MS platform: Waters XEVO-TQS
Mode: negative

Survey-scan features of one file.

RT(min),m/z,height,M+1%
7.82,328.856,1.0e8,-
7.82,714.340,4.9e7,-
7.82,714.404,4.8e7,-
7.82,714.276,4.8e7,-
7.82,714.596,4.8e7,-
7.82,714.212,4.7e7,-
7.82,714.468,4.6e7,-
7.82,328.664,4.1e7,-
7.82,714.660,4.1e7,-
7.82,714.148,4.0e7,-
7.82,714.724,3.6e7,-
7.82,714.020,3.5e7,-
7.82,803.517,3.3e7,-
7.85,714.084,3.6e7,-
7.92,714.532,4.5e7,-
8.12,254.965,1.3e8,-
8.12,255.093,1.3e8,-
8.12,255.285,1.3e8,-
8.12,255.349,1.3e8,-
8.12,255.413,1.3e8,-
8.12,255.477,1.3e8,-
8.19,824.323,6.4e7,-
8.19,824.387,6.0e7,-
8.19,824.579,5.7e7,-
8.19,824.451,5.7e7,-
8.19,824.515,5.5e7,-
8.19,824.643,5.0e7,-
8.19,824.131,4.7e7,-
8.19,824.067,4.2e7,-
8.19,736.682,4.2e7,-
8.19,824.771,4.0e7,-
8.19,824.003,3.8e7,-
8.19,825.156,3.6e7,-
8.19,824.899,3.4e7,-
8.19,824.835,3.4e7,-
8.19,737.002,3.3e7,-
8.19,825.284,3.3e7,-
8.22,736.298,5.2e7,-
8.22,736.490,5.0e7,-
8.22,824.259,5.0e7,-
8.22,736.362,4.9e7,-
8.22,736.234,4.6e7,-
8.22,824.195,4.6e7,-
8.22,736.170,4.5e7,-
8.22,736.426,4.5e7,-
8.22,736.554,4.4e7,-
8.22,736.618,4.2e7,-
8.22,824.707,4.1e7,-
8.22,736.106,3.9e7,-
8.22,736.042,3.9e7,-
8.22,735.978,3.8e7,-
8.22,736.746,3.5e7,-
8.22,824.964,3.5e7,-
8.22,737.066,3.4e7,-
8.26,475.413,4.2e7,-
8.26,521.253,4.2e7,-
8.26,521.061,4.1e7,-
8.26,828.548,4.0e7,-
8.26,475.157,3.9e7,-
8.26,475.349,3.7e7,-
8.26,475.029,3.6e7,-
8.26,475.093,3.6e7,-
8.26,474.965,3.6e7,-
8.26,520.933,3.6e7,-
8.26,475.221,3.6e7,-
8.26,475.285,3.4e7,-
8.26,475.541,3.3e7,-
8.29,826.436,7.1e7,-
8.29,826.180,6.8e7,-
8.29,826.372,6.8e7,-
8.29,826.500,6.7e7,-
8.29,826.308,6.7e7,-
8.29,826.564,6.6e7,-
8.29,826.244,6.4e7,-
8.29,802.237,5.9e7,-
8.29,826.116,5.5e7,-
8.29,826.628,5.5e7,-
8.29,826.052,5.3e7,-
8.29,826.692,5.3e7,-
8.29,802.749,4.7e7,-
8.29,826.756,4.3e7,-
8.29,828.164,4.1e7,-
8.29,828.356,4.1e7,-
8.29,828.292,4.1e7,-
8.29,827.076,4.0e7,-
8.29,827.204,4.0e7,-
8.29,827.268,4.0e7,-
8.29,828.485,4.0e7,-
8.29,828.228,3.9e7,-
8.29,827.524,3.9e7,-
8.29,825.988,3.9e7,-
8.29,827.012,3.8e7,-
8.29,828.612,3.8e7,-
8.29,828.420,3.7e7,-
8.29,826.820,3.7e7,-
8.29,828.100,3.6e7,-
8.29,802.877,3.6e7,-
8.29,803.133,3.6e7,-
8.29,827.332,3.6e7,-
8.29,801.981,3.6e7,-
8.29,827.140,3.5e7,-
8.29,826.884,3.5e7,-
8.29,827.396,3.5e7,-
8.29,828.677,3.5e7,-
8.29,828.741,3.4e7,-
8.29,803.389,3.4e7,-
8.36,850.315,1.3e8,-
8.36,850.251,1.3e8,-
8.39,849.995,1.3e8,-
8.39,850.059,1.3e8,-
8.39,850.122,1.3e8,-
8.39,850.187,1.3e8,-
8.39,849.930,1.3e8,-
8.39,849.866,7.8e7,-
8.46,790.394,1.3e8,-
8.46,790.458,1.3e8,-
8.46,790.522,1.3e8,-
8.50,790.330,1.3e8,-
8.50,790.586,1.3e8,-
8.50,791.546,1.3e8,-
8.50,135.987,6.9e7,-
8.50,792.122,6.4e7,-
8.50,136.051,6.4e7,-
8.50,135.731,6.3e7,-
8.50,135.859,6.3e7,-
8.50,136.115,6.0e7,-
8.50,135.667,5.9e7,-
8.50,819.394,5.6e7,-
8.50,819.330,5.5e7,-
8.50,819.458,5.4e7,-
8.50,135.603,5.4e7,-
8.50,819.266,5.4e7,-
8.50,792.442,5.3e7,-
8.50,819.586,5.3e7,-
8.50,819.138,4.8e7,-
8.50,819.522,4.8e7,-
8.50,819.074,4.8e7,-
8.50,819.202,4.5e7,-
8.50,135.539,4.4e7,-
8.50,136.307,3.9e7,-
8.50,792.698,3.7e7,-
8.50,135.474,3.7e7,-
8.50,819.010,3.6e7,-
8.53,762.482,1.3e8,-
8.53,762.546,1.3e8,-
8.53,762.610,1.3e8,-
8.53,790.906,1.3e8,-
8.53,790.650,1.3e8,-
8.53,790.714,1.3e8,-
8.53,790.778,1.3e8,-
8.53,791.418,1.3e8,-
8.53,791.354,1.3e8,-
8.53,791.290,1.3e8,-
8.53,791.226,1.3e8,-
8.53,791.162,1.3e8,-
8.53,789.946,1.3e8,-
8.53,790.010,1.3e8,-
8.53,790.074,1.3e8,-
8.53,790.138,1.3e8,-
8.53,791.098,1.3e8,-
8.53,790.202,1.3e8,-
8.53,791.034,1.3e8,-
8.53,790.266,1.3e8,-
8.53,790.970,1.3e8,-
8.53,790.842,1.3e8,-
8.53,762.162,1.3e8,-
8.53,762.226,1.3e8,-
8.53,762.290,1.3e8,-
8.53,762.418,1.3e8,-
8.53,762.354,1.3e8,-
8.53,791.610,1.3e8,-
8.53,791.482,1.3e8,-
8.53,791.674,1.2e8,-
8.53,789.882,1.2e8,-
8.53,791.738,1.1e8,-
8.53,791.802,9.5e7,-
8.53,791.866,8.0e7,-
8.53,791.930,7.7e7,-
8.53,791.994,7.3e7,-
8.53,283.331,6.9e7,-
8.53,283.395,6.6e7,-
8.53,283.075,6.4e7,-
8.53,792.186,6.3e7,-
8.53,792.250,6.1e7,-
8.53,283.267,6.1e7,-
8.53,792.058,5.9e7,-
8.53,792.314,5.8e7,-
8.53,283.011,5.7e7,-
8.53,283.203,5.6e7,-
8.53,283.139,5.5e7,-
8.53,282.947,5.5e7,-
8.53,792.378,5.5e7,-
8.53,136.179,5.5e7,-
8.53,283.459,5.3e7,-
8.53,136.243,5.0e7,-
8.53,789.818,4.9e7,-
8.53,792.506,4.8e7,-
8.53,792.570,4.4e7,-
8.53,792.634,3.8e7,-
8.53,792.762,3.4e7,-
8.56,762.674,1.3e8,-
8.60,325.271,9.9e7,-
8.63,762.738,1.3e8,-
8.63,762.098,1.3e8,-
8.63,762.034,1.3e8,-
8.63,168.646,5.6e7,-
8.67,762.802,1.3e8,-
8.67,762.930,1.3e8,-
8.67,762.994,1.3e8,-
8.67,763.058,1.3e8,-
8.67,763.122,1.3e8,-
8.67,763.186,1.3e8,-
8.67,761.970,1.3e8,-
8.67,761.906,1.3e8,-
8.67,325.463,8.1e7,-
8.67,324.695,6.9e7,-
8.67,324.630,5.4e7,-
8.67,339.037,5.2e7,-
8.67,325.591,4.9e7,-
8.67,338.845,4.7e7,-
8.67,325.655,4.1e7,-
8.67,761.778,4.1e7,-
8.70,763.570,1.3e8,-
8.70,763.634,1.3e8,-
8.70,763.506,1.3e8,-
8.70,762.866,1.3e8,-
8.70,763.250,1.3e8,-
8.70,763.314,1.3e8,-
8.70,763.378,1.3e8,-
8.70,763.442,1.3e8,-
8.70,763.698,1.3e8,-
8.70,763.826,1.3e8,-
8.70,763.762,1.2e8,-
8.70,763.954,1.1e8,-
8.70,763.890,1.0e8,-
8.70,761.842,1.0e8,-
8.70,325.207,1.0e8,-
8.70,325.079,9.7e7,-
8.70,324.951,9.5e7,-
8.70,325.399,9.1e7,-
8.70,324.887,8.2e7,-
8.70,324.823,8.0e7,-
8.70,311.376,7.8e7,-
8.70,311.440,7.3e7,-
8.70,324.759,6.9e7,-
8.70,169.158,5.9e7,-
8.70,168.966,5.9e7,-
8.70,169.030,5.9e7,-
8.70,339.101,5.2e7,-
8.70,788.857,4.7e7,-
8.70,788.793,4.5e7,-
8.70,339.421,4.2e7,-
8.70,339.485,4.1e7,-
8.70,338.781,3.9e7,-
8.73,325.015,9.2e7,-
8.73,788.345,7.6e7,-
8.73,788.409,7.2e7,-
8.73,788.281,7.1e7,-
8.73,788.537,6.6e7,-
8.73,788.473,6.6e7,-
8.73,788.601,6.5e7,-
8.73,788.217,6.3e7,-
8.73,339.229,5.9e7,-
8.73,788.153,5.8e7,-
8.73,788.665,5.6e7,-
8.73,339.357,5.4e7,-
8.73,168.710,5.3e7,-
8.73,788.025,5.2e7,-
8.73,788.089,5.0e7,-
8.73,339.165,5.0e7,-
8.73,789.113,4.6e7,-
8.73,788.921,4.5e7,-
8.73,789.305,4.4e7,-
8.73,788.729,4.4e7,-
8.73,789.049,4.1e7,-
8.73,789.369,4.0e7,-
8.73,788.985,4.0e7,-
8.73,789.241,3.9e7,-
8.73,789.433,3.9e7,-
8.73,789.177,3.9e7,-
8.73,787.961,3.9e7,-
8.73,789.497,3.3e7,-
8.77,325.335,9.4e7,-
8.77,311.184,9.1e7,-
8.77,311.248,8.8e7,-
8.77,311.312,8.1e7,-
8.77,339.293,5.1e7,-
8.80,827.396,1.2e8,-
8.80,827.332,1.2e8,-
8.80,827.460,1.1e8,-
8.80,827.524,1.0e8,-
8.80,311.120,8.6e7,-
8.80,311.056,8.4e7,-
8.80,311.504,5.5e7,-
8.80,828.228,4.5e7,-
8.80,828.292,4.4e7,-
8.84,826.628,1.3e8,-
8.84,826.564,1.3e8,-
8.84,826.500,1.3e8,-
8.84,826.436,1.3e8,-
8.84,826.372,1.3e8,-
8.84,826.308,1.3e8,-
8.84,826.244,1.3e8,-
8.84,826.116,1.3e8,-
8.84,826.180,1.3e8,-
8.84,826.692,1.3e8,-
8.84,826.756,1.3e8,-
8.84,827.140,1.2e8,-
8.84,826.052,1.2e8,-
8.84,827.268,1.2e8,-
8.84,826.820,1.2e8,-
8.84,827.204,1.2e8,-
8.84,827.012,1.1e8,-
8.84,826.948,1.1e8,-
8.84,826.884,1.1e8,-
8.84,827.076,1.0e8,-
8.84,825.988,1.0e8,-
8.84,827.588,9.5e7,-
8.84,827.652,8.8e7,-
8.84,310.992,8.1e7,-
8.84,827.716,7.5e7,-
8.84,310.800,7.0e7,-
8.84,825.924,6.6e7,-
8.84,827.780,6.6e7,-
8.84,135.923,6.2e7,-
8.84,168.838,6.1e7,-
8.84,168.774,5.7e7,-
8.84,827.844,5.6e7,-
8.84,169.222,5.1e7,-
8.84,827.908,4.8e7,-
8.84,828.164,4.7e7,-
8.84,827.972,4.6e7,-
8.84,828.100,4.6e7,-
8.84,828.036,4.4e7,-
8.84,168.582,4.3e7,-
8.84,828.420,4.3e7,-
8.84,828.356,4.1e7,-
8.84,825.860,3.6e7,-
8.84,828.485,3.5e7,-
8.87,325.143,9.5e7,-
8.87,310.928,7.8e7,-
8.87,310.864,7.0e7,-
8.87,325.527,6.5e7,-
8.87,168.902,6.3e7,-
8.87,310.736,6.0e7,-
8.87,135.795,5.8e7,-
8.87,169.094,5.8e7,-
8.87,310.672,5.1e7,-
8.87,338.973,4.7e7,-
8.87,338.909,4.6e7,-
8.87,169.287,4.6e7,-
8.87,311.568,4.4e7,-
8.87,310.608,4.0e7,-
8.94,805.246,5.5e7,-
8.94,805.374,5.3e7,-
8.94,805.438,4.5e7,-
8.94,805.630,4.3e7,-
8.97,802.621,1.3e8,-
8.97,802.429,1.3e8,-
8.97,802.557,1.3e8,-
8.97,802.365,1.3e8,-
8.97,802.493,1.3e8,-
8.97,804.734,8.9e7,-
8.97,804.862,6.6e7,-
8.97,804.926,6.0e7,-
8.97,805.182,5.9e7,-
8.97,805.118,5.6e7,-
8.97,805.054,5.3e7,-
8.97,805.566,4.4e7,-
8.97,805.694,3.8e7,-
8.97,805.758,3.6e7,-
9.01,802.685,1.3e8,-
9.01,802.237,1.3e8,-
9.01,802.173,1.3e8,-
9.01,802.109,1.3e8,-
9.01,802.301,1.3e8,-
9.01,804.414,1.2e8,-
9.01,804.478,1.2e8,-
9.01,804.350,1.1e8,-
9.01,804.606,1.1e8,-
9.01,168.518,3.8e7,-
9.04,802.749,1.3e8,-
9.04,802.045,1.3e8,-
9.04,804.222,1.1e8,-
9.04,803.838,8.2e7,-
9.04,805.310,5.2e7,-
9.04,805.502,4.6e7,-
9.07,803.389,1.3e8,-
9.07,801.981,1.3e8,-
9.07,803.517,1.2e8,-
9.07,801.917,8.1e7,-
9.07,819.394,3.3e7,-
9.11,802.877,1.3e8,-
9.11,804.158,1.1e8,-
9.11,804.094,9.7e7,-
9.11,801.853,4.0e7,-
9.18,803.197,1.3e8,-
9.18,803.133,1.3e8,-
9.18,803.005,1.3e8,-
9.18,803.069,1.3e8,-
